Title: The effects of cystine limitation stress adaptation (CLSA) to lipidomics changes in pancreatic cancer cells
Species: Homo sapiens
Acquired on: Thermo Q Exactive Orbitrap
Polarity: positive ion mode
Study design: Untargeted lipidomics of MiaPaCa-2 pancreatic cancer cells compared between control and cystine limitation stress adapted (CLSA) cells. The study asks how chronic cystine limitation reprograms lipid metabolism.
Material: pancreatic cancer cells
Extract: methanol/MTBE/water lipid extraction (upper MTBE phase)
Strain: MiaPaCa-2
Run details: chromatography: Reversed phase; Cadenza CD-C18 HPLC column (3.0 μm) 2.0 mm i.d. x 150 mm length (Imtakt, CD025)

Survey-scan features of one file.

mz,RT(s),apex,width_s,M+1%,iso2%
182.9853,638,7.5e5,13,-,-
276.1442,638,7.4e5,95,-,-
415.1944,638,7.3e5,13,-,-
422.2384,638,7.1e5,29,-,-
332.1703,638,7.0e5,117,-,-
420.2227,638,6.8e5,24,-,-
383.1677,638,6.8e5,20,-,-
329.1571,638,6.8e5,13,-,-
324.2016,638,6.7e5,24,-,-
355.1364,638,6.5e5,17,-,-
431.1890,638,6.3e5,13,-,-
515.2469,638,6.2e5,13,-,-
471.2202,638,6.0e5,17,-,-
441.2097,638,6.0e5,17,-,-
455.2252,638,5.8e5,13,-,-
327.1414,638,5.8e5,18,-,-
443.1890,638,5.8e5,13,-,-
438.2336,638,5.7e5,34,-,-
426.2335,638,5.5e5,24,-,-
550.3228,638,5.3e5,37,-,-
366.2124,638,5.0e5,26,-,-
264.1442,638,4.7e5,31,-,-
345.1520,638,4.6e5,13,-,-
424.2176,638,4.3e5,19,-,-
316.2847,638,4.3e5,31,-,-
399.1631,638,4.1e5,13,-,-
545.2572,638,3.9e5,18,-,-
405.2232,638,3.9e5,13,-,-
584.3277,638,3.6e5,19,-,-
489.2311,638,3.5e5,17,-,-
401.3415,642,3.8e6,15,26,-
339.1415,642,1.3e6,20,-,-
311.1101,642,1.0e6,13,-,-
410.2386,642,7.7e5,31,-,-
526.2858,642,7.4e5,22,-,-
375.2123,642,7.2e5,22,-,-
331.1863,642,6.6e5,19,-,-
522.2911,642,5.3e5,26,-,-
294.1548,642,4.9e5,29,-,-
475.2150,642,4.9e5,13,-,-
449.2495,642,4.7e5,17,-,-
292.1391,642,4.2e5,39,-,-
411.1990,642,4.2e5,13,-,-
362.1808,642,4.0e5,29,-,-
323.1466,642,4.0e5,19,-,-
245.1383,642,3.9e5,31,-,-
309.1310,642,3.8e5,17,-,-
227.2482,642,3.6e5,53,-,-
564.3739,642,3.5e5,37,-,-
568.3328,642,3.5e5,26,-,-
464.2860,645,1.2e6,241,-,-
213.2326,645,8.3e5,96,-,-
586.3897,645,7.1e5,11,-,-
460.2543,645,4.0e5,26,-,-
494.2600,645,3.9e5,22,-,-
159.1938,648,5.0e5,16,-,-
220.1180,648,4.4e5,16,-,-
510.3275,648,4.4e5,68,-,-
496.3120,648,4.3e5,37,-,-
536.3071,648,4.3e5,24,-,-
406.2801,651,5.0e6,476,23,-
434.2750,651,3.2e6,462,-,-
390.2487,651,2.9e6,24,-,-
392.2647,651,2.7e6,24,29,-
536.3433,651,1.5e6,21,-,-
460.2908,651,1.4e6,390,-,-
360.2744,651,1.2e6,377,-,-
416.2644,651,1.1e6,401,-,-
405.2681,651,9.6e5,21,-,-
342.2274,651,9.2e5,18,-,-
448.3274,651,9.0e5,24,-,-
433.2991,651,8.5e5,21,-,-
504.3170,651,8.0e5,21,-,-
202.1802,651,6.2e5,17,-,-
340.3936,651,6.2e5,14,-,-
576.3743,651,5.7e5,131,-,-
566.3537,651,5.5e5,40,-,-
378.2850,651,5.4e5,43,-,-
180.1383,651,5.1e5,17,-,-
437.2939,651,4.6e5,14,-,-
437.2579,651,4.3e5,26,-,-
578.3537,651,4.2e5,27,-,-
372.3107,651,3.9e5,14,-,-
428.3006,651,3.9e5,13,-,-
331.2311,651,3.6e5,11,-,-
580.3331,651,3.4e5,26,-,-
530.3327,651,3.4e5,13,-,-
476.3222,653,2.2e6,381,33,-
430.3166,653,8.3e5,24,-,-
458.3114,653,7.9e5,14,-,-
348.2743,653,7.9e5,21,-,-
145.1781,653,7.8e5,108,-,-
366.2487,653,6.7e5,87,-,-
538.3589,653,6.4e5,34,-,-
365.2367,653,6.3e5,11,-,-
506.2964,653,6.2e5,89,-,-
318.2640,653,5.3e5,13,-,-
356.2796,653,4.6e5,11,-,-
351.2568,653,4.4e5,17,-,-
173.2094,653,4.2e5,11,-,-
292.2118,653,4.2e5,9,-,-
141.1386,653,3.8e5,11,-,-
345.2466,653,3.8e5,13,-,-
152.1071,653,3.4e5,18,-,-
538.3220,653,3.4e5,23,-,-
520.3485,656,1.7e6,393,-,-
463.3097,656,1.4e6,28,-,-
504.3534,656,1.1e6,18,-,-
386.2903,656,8.0e5,20,-,-
488.3220,656,6.9e5,18,-,-
414.2849,656,6.0e5,11,-,-
182.1905,656,4.2e5,50,-,-
262.2013,656,3.5e5,11,-,-
394.2800,656,3.5e5,13,-,-
400.2332,656,3.4e5,14,-,-
448.2907,658,3.0e6,397,-,-
411.4310,658,1.5e6,19,-,-
400.2694,658,1.3e6,20,-,-
487.3817,658,1.3e6,9,-,-
284.2948,658,8.8e5,11,-,-
226.2166,658,8.5e5,120,-,-
217.1072,658,8.0e5,235,-,-
179.1067,658,5.0e5,18,-,-
308.1704,658,5.0e5,60,-,-
168.1748,658,4.7e5,14,-,-
358.2223,659,1.4e6,13,-,-
370.2590,659,9.1e5,24,-,-
209.0809,666,3.7e6,11,-,-
841.6376,666,3.1e6,11,-,-
191.0703,666,1.1e6,13,-,-
506.4208,666,1.0e6,14,-,-
318.3930,666,7.1e5,9,-,-
369.3839,666,6.5e5,21,-,-
840.6344,668,3.5e6,11,-,-
854.6500,668,2.3e6,11,-,-
391.5324,668,1.7e6,11,-,-
167.0336,669,2.7e6,9,-,-
391.0343,669,2.1e6,11,-,-
391.2509,669,2.0e6,15,-,-
868.6650,669,1.3e6,14,-,-
869.6698,672,1.4e6,8,-,-
576.4991,672,1.4e6,11,-,-
508.4003,672,1.1e6,17,-,-
171.1016,675,8.4e5,39,-,-
298.3105,676,7.0e5,24,-,-
237.1696,676,4.4e5,33,-,-
487.3818,682,1.2e6,19,-,-
588.5022,682,6.4e5,17,-,-
270.2063,682,6.1e5,22,-,-
256.1543,682,5.8e5,86,-,-
153.0911,682,5.7e5,53,-,-
393.2979,684,3.0e6,11,-,-
429.3687,684,1.2e6,11,-,-
312.3261,687,5.6e6,13,-,-
416.3736,687,5.2e6,13,-,-
413.4468,687,2.3e6,10,-,-
399.4309,687,1.5e6,13,36,-
295.2632,687,1.1e6,24,-,-
350.2173,687,1.0e6,28,-,-
371.3995,687,8.1e5,10,-,-
385.4150,687,7.8e5,10,-,-
211.1330,687,5.4e5,18,-,-
378.3002,687,4.6e5,22,-,-
414.3217,687,4.3e5,21,-,-
248.1856,687,3.4e5,32,-,-
227.1278,690,5.5e5,95,-,-
414.3940,690,5.0e5,13,-,-
388.3060,690,4.8e5,62,-,-
229.1435,690,4.3e5,15,-,-
428.4101,690,3.6e5,16,-,-
317.2154,690,3.4e5,16,-,-
486.3063,690,3.4e5,40,-,-
442.4256,692,9.1e5,16,-,-
358.3316,692,8.9e5,24,-,-
184.2061,692,4.1e5,29,-,-
448.2904,694,3.2e6,322,-,-
450.3067,694,1.1e6,38,-,-
400.3787,694,5.9e5,25,-,-
521.3516,694,5.8e5,24,-,-
537.3465,694,5.3e5,76,-,-
546.3275,694,3.5e5,25,-,-
362.2536,697,4.2e6,136,-,-
374.2536,697,3.6e6,322,-,-
358.2586,697,1.6e6,317,-,-
402.2486,697,1.2e6,323,-,-
484.1636,697,1.0e6,11,-,-
430.2802,697,8.8e5,38,-,-
504.3169,697,7.7e5,36,-,-
534.3277,697,7.1e5,112,-,-
319.1946,697,6.7e5,68,-,-
494.3329,697,6.0e5,32,-,-
314.2690,697,4.6e5,30,-,-
258.1701,697,4.2e5,28,-,-
165.0911,697,3.8e5,29,-,-
167.1067,697,3.8e5,24,-,-
406.3164,697,3.4e5,37,-,-
474.2699,697,3.4e5,24,-,-
367.3359,700,1.4e6,13,36,-
548.3432,700,6.3e5,29,-,-
464.3872,700,5.2e5,16,-,-
